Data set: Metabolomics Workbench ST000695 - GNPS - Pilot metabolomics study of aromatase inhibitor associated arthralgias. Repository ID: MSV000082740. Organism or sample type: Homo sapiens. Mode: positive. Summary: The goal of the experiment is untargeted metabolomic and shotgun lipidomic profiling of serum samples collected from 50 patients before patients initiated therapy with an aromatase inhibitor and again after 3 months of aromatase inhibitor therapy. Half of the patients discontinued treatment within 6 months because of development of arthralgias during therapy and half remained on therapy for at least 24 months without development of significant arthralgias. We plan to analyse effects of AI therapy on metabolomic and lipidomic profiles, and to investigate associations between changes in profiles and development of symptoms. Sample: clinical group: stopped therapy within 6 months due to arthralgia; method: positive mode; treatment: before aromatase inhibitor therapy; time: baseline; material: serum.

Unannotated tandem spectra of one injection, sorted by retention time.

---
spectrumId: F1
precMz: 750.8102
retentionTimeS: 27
Mz: [218.9472,234.9132,292.8769,316.9192,390.8517,456.8891,472.8488,570.8343,652.8484,750.8127]
RelativeIntensity: [173,144,922,288,123,264,416,349,172,999]

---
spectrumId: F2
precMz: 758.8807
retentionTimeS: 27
Mz: [218.9432,300.9469,316.9196,398.9202,480.9271,562.9250,578.9013,594.8791,660.9067,758.8810]
RelativeIntensity: [223,294,525,232,477,213,569,158,251,999]

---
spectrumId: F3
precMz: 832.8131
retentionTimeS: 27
Mz: [292.8756,316.9183,456.8799,472.8534,554.8497,570.8358,636.8608,652.8331,734.8275,832.8134]
RelativeIntensity: [463,214,378,351,357,290,319,330,176,999]

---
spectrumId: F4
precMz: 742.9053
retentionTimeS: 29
Mz: [218.9472,300.9467,316.9212,382.9573,464.9457,464.9626,480.9222,562.9246,578.9139,742.9140]
RelativeIntensity: [183,610,418,145,270,206,345,587,431,999]

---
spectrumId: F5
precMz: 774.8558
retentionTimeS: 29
Mz: [234.9247,300.9494,316.9217,398.9351,480.9251,496.8969,578.8989,594.8777,676.8851,774.8593]
RelativeIntensity: [174,175,291,297,461,388,204,338,309,999]

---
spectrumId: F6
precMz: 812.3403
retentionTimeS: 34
Mz: [425.1352,426.1388]
RelativeIntensity: [999,911]

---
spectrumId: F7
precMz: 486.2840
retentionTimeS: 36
Mz: [59.0514,89.0609,100.1141,103.0746,133.0904,159.1336,177.1156,371.2287,469.3396,486.2771]
RelativeIntensity: [106,301,296,93,464,58,122,133,999,829]

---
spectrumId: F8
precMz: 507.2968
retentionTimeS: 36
Mz: [89.0591,425.1309,498.8667,507.2923]
RelativeIntensity: [28,418,160,999]

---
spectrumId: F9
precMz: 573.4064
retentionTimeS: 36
Mz: [89.0602,145.1201,147.1053,300.7179,437.2057,453.1645,513.1090,513.1788,564.8953,573.4063]
RelativeIntensity: [35,62,53,51,41,223,33,999,145,682]

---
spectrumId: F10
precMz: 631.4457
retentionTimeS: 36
Mz: [437.1901,453.1647,631.4480]
RelativeIntensity: [999,39,210]

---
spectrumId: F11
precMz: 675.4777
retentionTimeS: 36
Mz: [409.1618,416.2096,425.1393,437.1935,438.1978,439.1940,453.1676,455.1667,640.4647,675.4728]
RelativeIntensity: [90,55,92,503,65,47,350,71,85,999]

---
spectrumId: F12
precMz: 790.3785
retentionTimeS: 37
Mz: [105.0710,375.2195,376.2241,387.1812,404.1844,404.2053,415.1966,453.1721,454.1641,790.3820]
RelativeIntensity: [94,51,133,999,71,471,54,75,75,452]

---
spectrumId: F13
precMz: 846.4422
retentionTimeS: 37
Mz: [119.0863,135.0810,281.1387,415.2102,432.2372,846.4388]
RelativeIntensity: [123,36,85,999,382,138]

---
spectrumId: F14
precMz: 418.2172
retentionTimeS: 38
Mz: [107.0845,119.0862,120.0895,121.0912,122.0941,135.0750,136.0846,401.1982,401.3340,418.2196]
RelativeIntensity: [70,718,462,205,45,77,74,205,89,999]

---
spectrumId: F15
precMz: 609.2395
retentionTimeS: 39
Mz: [116.9682,195.0357,609.2394]
RelativeIntensity: [87,999,460]

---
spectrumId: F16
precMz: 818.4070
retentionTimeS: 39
Mz: [119.0860,281.1396,387.1792,404.2043,415.2105,432.2380,818.4095]
RelativeIntensity: [88,52,168,131,999,456,148]

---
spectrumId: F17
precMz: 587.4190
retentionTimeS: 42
Mz: [89.0612,133.0856,159.1373,191.1270,372.2397,437.1878,453.1704,527.0934,578.9055,587.4243]
RelativeIntensity: [22,32,22,22,20,91,64,27,111,999]

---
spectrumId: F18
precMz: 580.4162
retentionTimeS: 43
Mz: [59.0522,89.0600,133.0857,145.1223,159.1380,415.2159,476.1575,571.9052,578.5453,580.4172]
RelativeIntensity: [15,37,25,22,27,29,20,170,44,999]

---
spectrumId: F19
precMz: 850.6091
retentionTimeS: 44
Mz: [415.2099,416.2143,417.2167,418.2198,419.2243,432.2387,433.2411,434.2441,435.2448,850.6073]
RelativeIntensity: [45,92,115,84,36,20,45,62,46,999]

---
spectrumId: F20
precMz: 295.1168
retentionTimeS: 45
Mz: [105.0731,116.9690,127.0411,133.0638,158.0529,195.0387,237.0868,249.2108,277.2133,295.1176]
RelativeIntensity: [127,161,84,999,124,565,563,117,453,468]

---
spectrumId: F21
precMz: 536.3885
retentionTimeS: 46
Mz: [133.0849,379.2756,395.0985,438.1936,451.1584,451.1680,453.1553,454.1724,527.8756,536.3906]
RelativeIntensity: [65,55,56,89,75,60,90,999,261,898]

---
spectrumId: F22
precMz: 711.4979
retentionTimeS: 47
Mz: [159.1389,191.1283,279.0954,415.2141,416.2210,437.1998,453.1576,453.1781,455.1647,711.5013]
RelativeIntensity: [54,59,96,117,58,150,439,81,61,999]

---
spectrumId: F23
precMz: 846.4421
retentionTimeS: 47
Mz: [119.0858,135.0805,281.1385,415.2104,432.2378,846.4428]
RelativeIntensity: [106,31,77,999,313,101]

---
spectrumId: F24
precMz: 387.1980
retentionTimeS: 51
Mz: [83.0505,175.0168,231.0783,258.0603,275.0650,313.1201,314.1245,331.1298,370.1863,387.1934]
RelativeIntensity: [77,302,66,74,65,290,819,531,999,631]

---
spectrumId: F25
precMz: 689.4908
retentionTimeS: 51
Mz: [133.0876,145.1280,274.2731,275.2749,437.1864,453.1671,460.2795,680.9910,687.3105,689.4870]
RelativeIntensity: [39,21,211,102,36,328,37,45,90,999]

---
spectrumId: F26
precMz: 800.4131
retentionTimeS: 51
Mz: [119.0872,135.0805,281.1345,313.1234,369.1838,386.2098,415.2111,432.2391,800.4205]
RelativeIntensity: [85,32,64,115,503,233,999,250,123]

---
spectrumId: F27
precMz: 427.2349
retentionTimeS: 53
Mz: [59.0627,101.0955,173.1527,217.1820,269.0532,284.1811,373.3169,410.0962,410.3170,427.2366]
RelativeIntensity: [364,27,24,15,22,33,19,90,117,999]

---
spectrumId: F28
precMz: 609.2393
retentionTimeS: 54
Mz: [116.9692,195.0361,600.9299,609.2421]
RelativeIntensity: [85,999,35,258]

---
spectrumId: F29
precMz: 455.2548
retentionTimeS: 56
Mz: [59.0625,119.0836,420.3034,437.3588,438.2383,453.7030,453.7177,453.7373,455.2532]
RelativeIntensity: [375,24,14,15,33,15,20,19,999]

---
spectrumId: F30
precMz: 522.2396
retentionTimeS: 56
Mz: [260.9937,337.0248,393.0856,449.1503,505.2175,522.2375]
RelativeIntensity: [51,117,397,999,106,154]
